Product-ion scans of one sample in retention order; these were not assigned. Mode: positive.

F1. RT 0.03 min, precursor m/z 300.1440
m/z 283.137 | 527; 282.078 | 1000; 264.248 | 77; 255.289 | 197; 254.282 | 255; 244.275 | 56; 240.108 | 96; 223.210 | 78; 214.972 | 36; 208.066 | 121; 174.079 | 42; 168.085 | 37; 137.157 | 98; 97.101 | 44

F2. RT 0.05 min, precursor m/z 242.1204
m/z 225.125 | 274; 224.203 | 1000; 207.255 | 72; 200.969 | 279; 200.198 | 420; 184.046 | 104; 183.222 | 225; 182.007 | 505; 168.162 | 399; 128.969 | 99; 123.977 | 120; 121.112 | 75; 110.044 | 68; 85.097 | 94

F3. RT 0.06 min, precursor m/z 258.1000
m/z 241.106 | 1000; 240.087 | 690; 224.184 | 63; 216.917 | 75; 212.152 | 60; 200.023 | 87; 186.041 | 177; 173.012 | 120; 170.072 | 37; 168.027 | 48; 165.070 | 69; 98.982 | 503; 96.941 | 94; 55.039 | 42

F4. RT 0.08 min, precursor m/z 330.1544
m/z 313.062 | 139; 312.171 | 107; 284.187 | 64; 272.233 | 111; 268.765 | 55; 267.055 | 60; 258.138 | 53; 256.255 | 62; 207.094 | 1000; 197.140 | 63; 185.998 | 408; 169.127 | 62; 165.130 | 76; 145.078 | 83

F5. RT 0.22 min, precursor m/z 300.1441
m/z 283.780 | 67; 283.036 | 1000; 281.901 | 271; 265.096 | 98; 258.792 | 84; 256.125 | 238; 255.135 | 118; 240.975 | 74; 224.149 | 135; 185.083 | 91; 182.969 | 137; 164.912 | 72; 133.162 | 90; 106.111 | 86

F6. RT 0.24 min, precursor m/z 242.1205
m/z 242.124 | 269; 225.181 | 739; 224.164 | 1000; 212.965 | 71; 200.917 | 170; 199.857 | 205; 198.211 | 156; 196.210 | 285; 182.088 | 461; 177.178 | 74; 168.029 | 70; 142.027 | 309; 140.082 | 233; 127.170 | 90

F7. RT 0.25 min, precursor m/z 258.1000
m/z 241.091 | 994; 240.111 | 693; 239.134 | 52; 229.139 | 58; 223.031 | 206; 222.077 | 201; 216.991 | 333; 215.986 | 114; 214.193 | 72; 183.181 | 77; 128.062 | 134; 127.072 | 45; 124.044 | 52; 98.982 | 1000

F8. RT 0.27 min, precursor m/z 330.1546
m/z 313.143 | 186; 311.929 | 177; 289.215 | 49; 272.168 | 157; 271.020 | 49; 270.012 | 56; 266.968 | 48; 257.914 | 54; 253.078 | 43; 207.113 | 1000; 185.960 | 280; 165.036 | 43; 145.073 | 53; 124.069 | 56

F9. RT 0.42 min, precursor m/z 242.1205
m/z 225.091 | 235; 224.161 | 1000; 214.180 | 99; 208.167 | 58; 200.925 | 129; 196.059 | 122; 184.060 | 139; 181.813 | 341; 169.084 | 67; 153.982 | 77; 139.107 | 68; 138.081 | 66; 119.116 | 59; 106.076 | 72

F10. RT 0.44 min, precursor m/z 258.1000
m/z 241.143 | 652; 240.192 | 1000; 222.162 | 98; 216.924 | 154; 216.167 | 106; 215.041 | 74; 198.109 | 201; 186.095 | 142; 184.180 | 89; 168.145 | 80; 167.034 | 75; 162.935 | 75; 106.014 | 84; 99.035 | 564

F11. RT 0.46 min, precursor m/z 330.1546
m/z 313.225 | 270; 312.324 | 206; 294.253 | 44; 284.259 | 73; 272.232 | 133; 268.060 | 57; 258.131 | 99; 207.080 | 1000; 186.098 | 415; 172.217 | 44; 165.021 | 56; 145.098 | 124; 139.106 | 45; 95.008 | 36

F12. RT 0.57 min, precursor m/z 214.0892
m/z 198.013 | 205; 197.233 | 1000; 179.107 | 195; 172.103 | 439; 168.161 | 262; 161.014 | 405; 157.968 | 444; 154.998 | 331; 138.098 | 228; 135.176 | 110; 132.105 | 117; 127.010 | 128; 112.080 | 75; 88.094 | 231

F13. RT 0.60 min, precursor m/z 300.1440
m/z 283.279 | 1000; 282.304 | 805; 271.257 | 259; 264.859 | 85; 260.099 | 180; 257.984 | 136; 256.129 | 152; 242.287 | 102; 238.099 | 115; 211.253 | 102; 200.246 | 99; 168.108 | 270; 106.046 | 201; 67.006 | 80

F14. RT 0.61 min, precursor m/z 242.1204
m/z 225.139 | 882; 224.115 | 1000; 222.818 | 215; 209.931 | 75; 206.167 | 151; 200.091 | 99; 183.154 | 120; 182.171 | 433; 181.035 | 71; 158.018 | 222; 155.011 | 107; 154.025 | 97; 112.026 | 66; 97.108 | 61

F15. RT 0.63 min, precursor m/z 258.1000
m/z 241.142 | 1000; 240.203 | 443; 239.296 | 58; 223.253 | 67; 217.105 | 126; 213.168 | 199; 201.169 | 76; 198.070 | 42; 187.216 | 35; 186.074 | 112; 179.051 | 158; 154.036 | 37; 151.092 | 38; 106.068 | 124

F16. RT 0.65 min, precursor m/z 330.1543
m/z 313.178 | 250; 312.280 | 140; 270.168 | 70; 253.316 | 51; 244.998 | 106; 219.249 | 41; 213.177 | 58; 207.756 | 72; 207.028 | 1000; 187.122 | 45; 186.072 | 318; 165.052 | 43; 154.928 | 40; 145.069 | 93

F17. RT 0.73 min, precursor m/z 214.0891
m/z 197.191 | 1000; 172.026 | 399; 170.959 | 52; 168.166 | 92; 158.044 | 336; 155.139 | 729; 152.029 | 42; 142.091 | 108; 140.118 | 124; 137.177 | 171; 127.084 | 179

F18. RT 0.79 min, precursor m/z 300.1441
m/z 283.081 | 1000; 282.092 | 979; 269.937 | 275; 268.129 | 215; 267.001 | 112; 265.247 | 287; 254.238 | 164; 242.186 | 211; 240.943 | 178; 240.003 | 553; 200.193 | 174; 187.051 | 131; 174.135 | 242; 106.031 | 193

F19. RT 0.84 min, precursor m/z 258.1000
m/z 241.218 | 1000; 230.247 | 193; 226.100 | 50; 223.158 | 74; 216.950 | 251; 206.200 | 109; 185.962 | 77; 155.020 | 78; 153.093 | 114; 130.014 | 121; 128.033 | 97; 106.035 | 243; 103.112 | 84; 98.984 | 793

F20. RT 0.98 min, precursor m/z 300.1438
m/z 283.096 | 1000; 282.140 | 364; 260.100 | 48; 259.118 | 72; 258.019 | 110; 243.121 | 54; 241.300 | 114; 225.810 | 81; 216.064 | 83; 210.237 | 58; 178.977 | 96; 156.018 | 60; 147.093 | 54; 142.090 | 73

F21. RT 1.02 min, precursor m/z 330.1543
m/z 313.158 | 228; 312.004 | 136; 295.224 | 70; 289.114 | 47; 272.155 | 76; 270.330 | 61; 269.087 | 38; 267.138 | 85; 207.092 | 1000; 186.182 | 235; 183.078 | 87; 165.145 | 49; 145.013 | 68; 124.138 | 40

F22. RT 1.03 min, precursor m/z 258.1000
m/z 241.114 | 1000; 240.149 | 940; 223.055 | 163; 222.136 | 201; 216.905 | 219; 216.247 | 73; 215.249 | 98; 213.239 | 178; 212.109 | 258; 196.055 | 142; 192.083 | 108; 146.982 | 77; 121.998 | 150; 99.002 | 520

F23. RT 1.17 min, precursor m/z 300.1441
m/z 283.968 | 67; 283.156 | 736; 282.143 | 1000; 272.270 | 134; 269.104 | 191; 264.104 | 69; 257.066 | 196; 254.192 | 156; 240.156 | 214; 208.988 | 261; 203.076 | 130; 176.034 | 102; 175.075 | 69; 168.018 | 121

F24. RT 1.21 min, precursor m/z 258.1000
m/z 241.101 | 1000; 240.120 | 722; 235.261 | 48; 230.284 | 132; 229.178 | 47; 223.267 | 102; 216.921 | 205; 198.215 | 146; 179.017 | 77; 173.110 | 235; 165.117 | 110; 141.847 | 144; 127.092 | 54; 98.974 | 498

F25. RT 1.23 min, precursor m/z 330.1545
m/z 313.120 | 131; 312.108 | 238; 285.954 | 48; 272.079 | 74; 271.163 | 64; 270.112 | 45; 258.047 | 67; 244.894 | 67; 207.033 | 1000; 206.104 | 45; 187.047 | 48; 186.006 | 392; 165.055 | 50; 145.044 | 50

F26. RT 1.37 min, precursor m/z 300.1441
m/z 283.180 | 936; 282.263 | 1000; 268.177 | 152; 264.198 | 158; 255.233 | 81; 242.140 | 75; 241.150 | 91; 240.106 | 248; 216.895 | 112; 193.922 | 81; 172.009 | 110; 168.016 | 114; 138.179 | 115; 126.989 | 157

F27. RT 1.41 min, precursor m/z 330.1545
m/z 313.194 | 187; 312.312 | 167; 299.186 | 32; 272.177 | 139; 271.221 | 52; 244.981 | 52; 225.057 | 29; 207.046 | 1000; 187.174 | 41; 186.065 | 310; 168.954 | 65; 165.164 | 70; 145.059 | 63; 124.139 | 30

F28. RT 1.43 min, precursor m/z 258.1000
m/z 248.983 | 80; 242.245 | 63; 241.202 | 1000; 240.165 | 807; 219.966 | 118; 213.168 | 131; 189.891 | 117; 189.202 | 116; 186.960 | 232; 186.030 | 206; 170.086 | 79; 147.035 | 79; 98.955 | 497; 97.001 | 56

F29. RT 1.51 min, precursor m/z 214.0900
m/z 197.110 | 473; 196.156 | 1000; 186.133 | 34; 179.036 | 120; 178.131 | 40; 172.211 | 345; 168.990 | 197; 168.151 | 62; 158.116 | 469; 144.082 | 257; 142.084 | 78; 139.182 | 161; 129.859 | 130; 126.038 | 34

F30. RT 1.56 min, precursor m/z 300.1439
m/z 283.086 | 1000; 282.222 | 683; 272.337 | 201; 240.212 | 148; 238.888 | 80; 214.223 | 90; 211.948 | 45; 202.837 | 68; 200.144 | 62; 181.911 | 47; 172.796 | 44; 166.132 | 69; 155.083 | 100; 115.054 | 59

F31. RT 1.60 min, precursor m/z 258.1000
m/z 241.083 | 1000; 240.207 | 433; 239.104 | 56; 222.096 | 113; 217.144 | 128; 216.023 | 68; 215.221 | 229; 198.069 | 200; 184.146 | 54; 172.879 | 69; 151.020 | 76; 144.092 | 56; 140.124 | 60; 99.067 | 458

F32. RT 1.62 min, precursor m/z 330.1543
m/z 313.251 | 232; 312.235 | 136; 311.355 | 53; 295.312 | 74; 285.203 | 38; 284.286 | 48; 270.129 | 57; 258.170 | 42; 247.159 | 36; 207.170 | 1000; 187.075 | 37; 186.075 | 275; 144.985 | 86; 124.113 | 57

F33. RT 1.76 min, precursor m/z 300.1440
m/z 283.252 | 882; 282.208 | 1000; 264.163 | 121; 258.106 | 196; 254.200 | 65; 242.202 | 97; 239.968 | 308; 236.743 | 66; 227.180 | 67; 200.016 | 81; 199.126 | 101; 195.104 | 106; 114.081 | 87; 110.116 | 203

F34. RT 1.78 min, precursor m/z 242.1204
m/z 225.103 | 762; 224.021 | 1000; 215.010 | 376; 214.193 | 329; 206.927 | 282; 200.934 | 293; 200.104 | 116; 198.186 | 184; 183.169 | 391; 181.960 | 963; 169.089 | 224; 149.195 | 180; 144.041 | 127; 84.111 | 110

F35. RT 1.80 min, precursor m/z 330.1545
m/z 313.041 | 302; 311.888 | 123; 288.926 | 54; 286.296 | 40; 283.120 | 51; 272.248 | 158; 267.174 | 35; 258.160 | 70; 255.013 | 43; 252.170 | 43; 207.093 | 1000; 186.198 | 332; 145.159 | 179; 123.026 | 32

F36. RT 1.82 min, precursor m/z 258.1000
m/z 241.151 | 1000; 240.181 | 458; 217.015 | 285; 216.242 | 82; 213.202 | 28; 203.243 | 40; 200.016 | 37; 186.140 | 165; 174.816 | 55; 161.022 | 56; 160.086 | 41; 159.060 | 51; 125.089 | 26; 98.993 | 450

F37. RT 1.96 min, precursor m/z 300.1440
m/z 283.253 | 1000; 259.194 | 87; 255.081 | 147; 241.188 | 191; 240.247 | 268; 226.239 | 202; 179.896 | 63; 168.074 | 290; 154.073 | 52; 153.092 | 65; 129.004 | 108; 122.934 | 110; 116.131 | 99; 113.081 | 83

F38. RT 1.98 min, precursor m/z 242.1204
m/z 225.129 | 643; 224.054 | 1000; 223.137 | 129; 207.127 | 391; 200.900 | 166; 200.119 | 494; 199.085 | 350; 196.098 | 386; 184.009 | 163; 182.040 | 539; 172.127 | 128; 168.072 | 232; 165.213 | 217; 124.034 | 420

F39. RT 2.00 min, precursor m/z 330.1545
m/z 313.142 | 178; 312.308 | 129; 295.224 | 52; 272.193 | 126; 269.223 | 45; 259.109 | 52; 258.164 | 84; 255.942 | 59; 253.178 | 44; 213.022 | 59; 207.064 | 1000; 206.186 | 52; 186.097 | 328; 145.030 | 83

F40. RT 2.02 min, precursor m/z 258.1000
m/z 241.109 | 1000; 240.080 | 496; 235.127 | 101; 234.197 | 90; 230.108 | 85; 223.084 | 175; 216.996 | 163; 213.062 | 70; 196.143 | 98; 159.065 | 193; 154.110 | 113; 141.992 | 112; 113.080 | 126; 99.016 | 375

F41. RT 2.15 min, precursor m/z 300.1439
m/z 300.140 | 1000; 283.234 | 205; 282.157 | 290; 265.245 | 27; 264.206 | 36; 258.239 | 53; 256.196 | 57; 239.148 | 32; 229.163 | 32; 225.996 | 25; 191.986 | 34; 168.101 | 87; 113.088 | 55; 106.135 | 26

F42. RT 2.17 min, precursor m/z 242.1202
m/z 232.113 | 112; 225.189 | 343; 224.038 | 1000; 206.051 | 62; 200.104 | 67; 199.119 | 66; 198.251 | 93; 197.052 | 54; 183.217 | 107; 182.004 | 380; 177.102 | 57; 173.175 | 43; 170.176 | 60; 169.138 | 104

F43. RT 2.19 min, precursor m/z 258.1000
m/z 241.197 | 1000; 240.216 | 559; 227.045 | 64; 223.282 | 205; 222.024 | 66; 217.048 | 190; 214.112 | 131; 212.223 | 93; 200.100 | 176; 186.068 | 222; 173.181 | 90; 156.028 | 67; 112.107 | 468; 98.969 | 516

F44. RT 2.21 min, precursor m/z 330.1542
m/z 313.199 | 317; 312.048 | 211; 298.223 | 70; 295.108 | 89; 289.258 | 54; 288.183 | 56; 287.061 | 65; 284.305 | 58; 272.327 | 92; 257.944 | 102; 230.226 | 54; 207.222 | 1000; 186.009 | 312; 145.047 | 96

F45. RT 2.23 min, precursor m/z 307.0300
m/z 307.034 | 1000; 195.042 | 51; 181.026 | 955; 151.016 | 126; 127.015 | 476

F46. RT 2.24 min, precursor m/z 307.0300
m/z 289.102 | 135; 194.953 | 112; 180.961 | 1000; 174.030 | 49; 159.992 | 43; 150.941 | 40; 126.943 | 277

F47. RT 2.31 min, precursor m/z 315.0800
m/z 300.205 | 78; 298.139 | 70; 297.146 | 1000; 296.284 | 60; 287.145 | 466; 283.094 | 144; 279.018 | 42; 270.223 | 24; 269.273 | 103; 256.213 | 26; 255.125 | 132; 254.279 | 229; 227.132 | 28; 187.179 | 115

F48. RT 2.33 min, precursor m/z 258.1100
m/z 258.113 | 1000; 184.073 | 64; 125.000 | 35; 104.107 | 998

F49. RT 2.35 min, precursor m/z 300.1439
m/z 285.228 | 70; 283.212 | 1000; 282.332 | 389; 272.178 | 139; 257.113 | 80; 255.088 | 250; 254.084 | 199; 241.041 | 53; 240.026 | 115; 223.210 | 76; 200.199 | 56; 168.131 | 130; 116.068 | 55; 88.093 | 73

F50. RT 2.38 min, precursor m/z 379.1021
m/z 361.918 | 384; 343.708 | 360; 321.051 | 977; 306.100 | 474; 293.283 | 427; 251.108 | 346; 244.818 | 364; 195.004 | 1000; 176.831 | 336; 175.966 | 459; 109.022 | 374; 105.933 | 359

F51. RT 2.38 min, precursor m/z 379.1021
m/z 362.169 | 186; 361.135 | 451; 360.275 | 57; 347.171 | 291; 343.178 | 84; 335.319 | 54; 333.332 | 45; 320.930 | 1000; 319.069 | 83; 291.208 | 78; 272.097 | 62; 245.099 | 76; 195.012 | 143; 115.141 | 46

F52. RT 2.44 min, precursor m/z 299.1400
m/z 284.135 | 102; 282.335 | 336; 281.201 | 1000; 271.232 | 280; 269.183 | 145; 267.327 | 153; 264.152 | 89; 257.226 | 172; 255.278 | 226; 239.221 | 84; 235.236 | 118; 225.184 | 116; 199.082 | 257; 175.036 | 100

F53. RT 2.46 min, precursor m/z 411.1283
m/z 392.482 | 56; 368.227 | 113; 353.076 | 155; 283.864 | 52; 276.085 | 44; 227.068 | 1000; 197.057 | 161; 184.073 | 209; 127.015 | 289

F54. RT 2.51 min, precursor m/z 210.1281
m/z 193.102 | 477; 192.096 | 1000; 191.089 | 288; 164.123 | 34; 163.117 | 35; 151.091 | 76; 150.085 | 153; 149.079 | 43; 148.106 | 27

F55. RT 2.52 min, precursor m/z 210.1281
m/z 193.025 | 448; 192.011 | 1000; 191.051 | 245

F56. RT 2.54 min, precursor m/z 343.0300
m/z 325.147 | 449; 311.147 | 123; 307.287 | 85; 300.858 | 86; 299.239 | 131; 285.154 | 126; 282.922 | 114; 282.257 | 1000; 262.979 | 128; 255.038 | 162; 249.166 | 83; 247.285 | 103; 240.274 | 192; 129.984 | 108

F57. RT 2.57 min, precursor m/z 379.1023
m/z 370.811 | 309; 362.420 | 57; 361.231 | 311; 349.679 | 23; 346.939 | 24; 333.148 | 29; 321.177 | 1000; 319.309 | 39; 318.026 | 35; 315.183 | 25; 291.273 | 62; 259.261 | 35; 235.038 | 36; 167.085 | 22

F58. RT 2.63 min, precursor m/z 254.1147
m/z 237.083 | 1000; 236.068 | 420; 222.053 | 63; 219.085 | 536; 201.089 | 81; 192.145 | 173; 190.187 | 68; 181.204 | 72; 180.182 | 99; 172.049 | 120; 157.101 | 84; 149.844 | 104; 148.936 | 425; 141.154 | 70

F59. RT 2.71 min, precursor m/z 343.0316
m/z 326.179 | 508; 325.368 | 759; 313.034 | 186; 307.256 | 256; 300.872 | 264; 282.348 | 344; 279.162 | 323; 269.201 | 193; 265.244 | 223; 261.046 | 385; 255.187 | 1000; 243.197 | 318; 181.124 | 328; 123.026 | 245

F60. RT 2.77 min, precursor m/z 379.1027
m/z 370.786 | 198; 361.340 | 426; 360.379 | 108; 337.141 | 62; 335.018 | 120; 333.193 | 97; 321.034 | 1000; 319.214 | 231; 297.171 | 168; 291.087 | 144; 278.120 | 63; 240.157 | 64; 223.242 | 106; 177.117 | 61

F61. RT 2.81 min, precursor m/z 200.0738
m/z 183.150 | 203; 182.086 | 1000; 170.953 | 36; 168.978 | 47; 168.081 | 86; 164.091 | 46; 156.967 | 63; 155.069 | 306; 141.151 | 79; 138.111 | 70; 136.137 | 387; 127.098 | 113; 105.093 | 49; 100.075 | 177

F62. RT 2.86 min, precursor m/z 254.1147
m/z 237.259 | 735; 236.213 | 1000; 222.088 | 559; 219.094 | 297; 212.172 | 45; 192.959 | 54; 168.070 | 37; 156.034 | 114; 154.131 | 41; 149.104 | 202; 137.092 | 109; 129.012 | 277; 124.054 | 46; 122.078 | 78

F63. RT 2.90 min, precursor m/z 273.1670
m/z 256.126 | 154; 255.230 | 1000; 242.952 | 91; 241.220 | 199; 237.132 | 120; 229.083 | 81; 227.164 | 227; 205.158 | 135; 198.135 | 134; 147.187 | 87; 144.992 | 85; 140.819 | 68; 133.077 | 417; 123.044 | 69

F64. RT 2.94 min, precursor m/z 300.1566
m/z 271.145 | 760; 257.116 | 937; 243.101 | 1000; 241.143 | 899; 199.075 | 807

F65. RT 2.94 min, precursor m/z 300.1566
m/z 283.124 | 1000; 282.231 | 414; 276.998 | 97; 272.093 | 63; 267.899 | 105; 259.147 | 141; 257.130 | 447; 243.220 | 133; 241.086 | 761; 237.187 | 56; 200.065 | 98; 168.043 | 72; 135.985 | 86; 84.935 | 47

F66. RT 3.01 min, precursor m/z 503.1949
m/z 485.766 | 166; 485.029 | 729; 473.196 | 331; 467.044 | 150; 459.357 | 123; 445.106 | 1000; 443.969 | 186; 442.928 | 191; 404.859 | 356; 383.210 | 129; 372.155 | 354; 371.105 | 189; 285.100 | 125; 280.830 | 231

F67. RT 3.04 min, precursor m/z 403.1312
m/z 358.093 | 121; 357.098 | 235; 356.094 | 32; 299.093 | 53; 298.067 | 51; 297.077 | 122; 296.074 | 54; 207.059 | 44; 192.048 | 25; 180.028 | 575; 179.036 | 736; 178.032 | 1000; 123.044 | 25; 116.070 | 50

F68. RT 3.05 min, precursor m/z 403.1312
m/z 403.136 | 53; 385.072 | 894; 358.043 | 683; 357.048 | 1000; 356.058 | 125; 343.053 | 99; 299.037 | 61; 296.111 | 85; 267.014 | 674; 235.057 | 54; 179.978 | 93; 178.947 | 129; 177.959 | 148; 115.977 | 67

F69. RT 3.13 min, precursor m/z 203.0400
m/z 203.043 | 1000; 193.076 | 13; 167.081 | 36; 166.078 | 158; 165.070 | 60

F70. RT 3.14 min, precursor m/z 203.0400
m/z 185.205 | 1000; 184.087 | 282; 175.101 | 268; 167.085 | 694; 166.128 | 549; 165.172 | 391; 161.928 | 100; 156.995 | 748; 143.031 | 463; 125.109 | 194; 120.934 | 169; 95.098 | 189; 88.931 | 57; 87.119 | 144

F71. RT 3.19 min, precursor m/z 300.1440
m/z 283.140 | 1000; 282.136 | 292; 272.251 | 86; 264.744 | 153; 257.168 | 86; 256.146 | 76; 254.142 | 101; 243.214 | 52; 241.118 | 425; 240.213 | 126; 214.967 | 74; 168.075 | 140; 112.046 | 123; 99.063 | 99

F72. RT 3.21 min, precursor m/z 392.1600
m/z 311.828 | 59; 204.047 | 1000; 203.043 | 775; 202.050 | 40; 201.046 | 26

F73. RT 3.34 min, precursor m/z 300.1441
m/z 283.134 | 1000; 282.187 | 445; 268.176 | 168; 265.274 | 61; 258.063 | 142; 244.132 | 99; 240.005 | 113; 230.188 | 76; 215.199 | 119; 171.084 | 93; 169.171 | 70; 168.095 | 69; 164.925 | 87; 86.084 | 77

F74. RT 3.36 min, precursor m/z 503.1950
m/z 449.753 | 180; 422.818 | 336; 386.838 | 372; 368.830 | 308; 354.980 | 179; 342.853 | 475; 338.275 | 188; 284.889 | 963; 266.878 | 514; 264.269 | 677; 262.889 | 436; 209.919 | 168; 164.929 | 1000; 127.979 | 170

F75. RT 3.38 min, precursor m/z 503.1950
m/z 494.786 | 152; 486.743 | 151; 486.061 | 507; 485.105 | 590; 484.408 | 168; 466.812 | 149; 461.039 | 145; 445.183 | 134; 442.877 | 192; 404.804 | 1000; 372.259 | 132; 283.157 | 152; 264.269 | 127; 262.955 | 205

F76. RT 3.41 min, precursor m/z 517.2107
m/z 500.315 | 50; 499.144 | 121; 498.488 | 59; 485.235 | 29; 475.351 | 40; 472.301 | 57; 459.014 | 1000; 456.985 | 61; 447.185 | 33; 432.109 | 33; 419.096 | 48; 403.316 | 48; 369.092 | 35; 254.856 | 33

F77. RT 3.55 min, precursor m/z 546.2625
m/z 529.197 | 361; 528.186 | 290; 514.420 | 86; 511.282 | 41; 510.476 | 73; 487.018 | 78; 483.109 | 62; 459.087 | 1000; 448.840 | 198; 448.033 | 72; 399.237 | 68; 285.062 | 104; 267.091 | 39; 153.040 | 40

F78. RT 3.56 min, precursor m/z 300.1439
m/z 283.071 | 1000; 282.116 | 755; 268.198 | 302; 265.195 | 129; 258.000 | 255; 257.218 | 73; 256.153 | 93; 254.249 | 77; 226.006 | 69; 225.185 | 112; 215.208 | 76; 181.898 | 67; 168.202 | 108; 138.100 | 71

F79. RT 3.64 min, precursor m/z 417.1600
m/z 372.109 | 87; 371.114 | 82; 314.100 | 48; 313.108 | 61; 312.082 | 51; 311.093 | 81; 310.089 | 21; 223.090 | 20; 180.028 | 963; 179.036 | 738; 178.032 | 1000; 138.063 | 24; 137.060 | 76

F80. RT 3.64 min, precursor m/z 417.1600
m/z 372.029 | 1000; 371.042 | 657; 370.049 | 73; 357.134 | 29; 356.166 | 21; 314.038 | 156; 313.072 | 102; 312.027 | 118; 311.019 | 46; 224.050 | 27; 179.937 | 338; 178.975 | 216; 177.963 | 292

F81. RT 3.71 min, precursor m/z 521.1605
m/z 504.287 | 321; 503.364 | 1000; 502.457 | 929; 489.349 | 104; 485.236 | 111; 462.792 | 84; 461.152 | 176; 459.821 | 85; 431.234 | 93; 423.069 | 144; 401.266 | 89; 281.243 | 102; 265.175 | 100; 264.229 | 234

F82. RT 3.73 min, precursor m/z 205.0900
m/z 205.086 | 1000; 187.110 | 20; 178.960 | 25; 177.126 | 17; 163.113 | 22; 159.117 | 32; 148.021 | 63; 145.050 | 18; 105.074 | 21; 104.070 | 21; 95.939 | 19

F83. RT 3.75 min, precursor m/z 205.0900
m/z 202.106 | 147; 187.960 | 136; 187.119 | 314; 164.982 | 120; 163.102 | 266; 161.037 | 119; 148.895 | 1000; 134.873 | 36; 123.103 | 200; 121.107 | 72; 117.067 | 120; 104.999 | 238; 104.026 | 316; 99.035 | 110

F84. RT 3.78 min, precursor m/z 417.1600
m/z 372.109 | 94; 314.101 | 46; 313.108 | 24; 312.083 | 47; 311.093 | 25; 225.084 | 21; 180.028 | 1000; 179.036 | 368; 178.032 | 457; 137.059 | 45

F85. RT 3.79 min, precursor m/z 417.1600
m/z 417.163 | 127; 373.058 | 28; 372.138 | 1000; 371.107 | 177; 357.181 | 67; 314.261 | 156; 313.079 | 35; 312.172 | 150; 311.257 | 21; 180.003 | 419; 179.030 | 107; 178.006 | 139

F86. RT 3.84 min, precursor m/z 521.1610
m/z 512.266 | 59; 504.387 | 400; 503.398 | 1000; 502.522 | 841; 489.352 | 140; 485.340 | 103; 477.219 | 62; 463.206 | 68; 460.679 | 63; 459.727 | 65; 457.174 | 59; 431.217 | 70; 304.238 | 64; 264.255 | 229

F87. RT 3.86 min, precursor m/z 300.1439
m/z 283.225 | 1000; 282.237 | 341; 272.213 | 27; 264.163 | 32; 257.149 | 42; 256.102 | 34; 254.277 | 47; 244.209 | 30; 240.998 | 52; 240.129 | 57; 226.070 | 35; 193.142 | 57; 170.113 | 27; 156.941 | 41

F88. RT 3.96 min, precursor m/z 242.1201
m/z 225.089 | 529; 224.182 | 1000; 200.823 | 257; 200.130 | 146; 199.219 | 286; 196.136 | 324; 182.149 | 958; 171.202 | 152; 164.157 | 243; 150.021 | 266; 143.121 | 108; 139.028 | 84; 138.042 | 79; 123.007 | 104

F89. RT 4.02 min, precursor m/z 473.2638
m/z 456.186 | 229; 455.201 | 1000; 454.546 | 231; 437.246 | 654; 427.358 | 181; 417.253 | 236; 415.041 | 209; 414.089 | 172; 413.161 | 205; 397.101 | 135; 377.183 | 241; 371.164 | 505; 357.200 | 176; 353.107 | 173

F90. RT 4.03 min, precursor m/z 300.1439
m/z 283.188 | 1000; 282.306 | 223; 265.230 | 43; 240.027 | 37; 229.921 | 36; 223.999 | 69; 196.147 | 34; 181.093 | 66; 179.996 | 34; 176.210 | 63; 169.036 | 61; 113.081 | 36; 112.117 | 33; 97.044 | 54

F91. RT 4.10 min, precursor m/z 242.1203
m/z 226.096 | 275; 225.180 | 725; 224.189 | 1000; 210.250 | 354; 205.071 | 351; 200.935 | 193; 200.184 | 185; 198.864 | 112; 196.180 | 99; 183.214 | 132; 182.191 | 452; 169.053 | 143; 165.119 | 115; 142.122 | 345

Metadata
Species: Homo sapiens
Acquired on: LTQ Velos ETD
Study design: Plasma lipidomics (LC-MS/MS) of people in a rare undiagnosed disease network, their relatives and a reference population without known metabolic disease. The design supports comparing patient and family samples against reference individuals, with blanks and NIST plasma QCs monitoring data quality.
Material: blood plasma
Clinical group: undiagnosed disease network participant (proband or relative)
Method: LC-MS/MS lipidomics positive mode
Dataset: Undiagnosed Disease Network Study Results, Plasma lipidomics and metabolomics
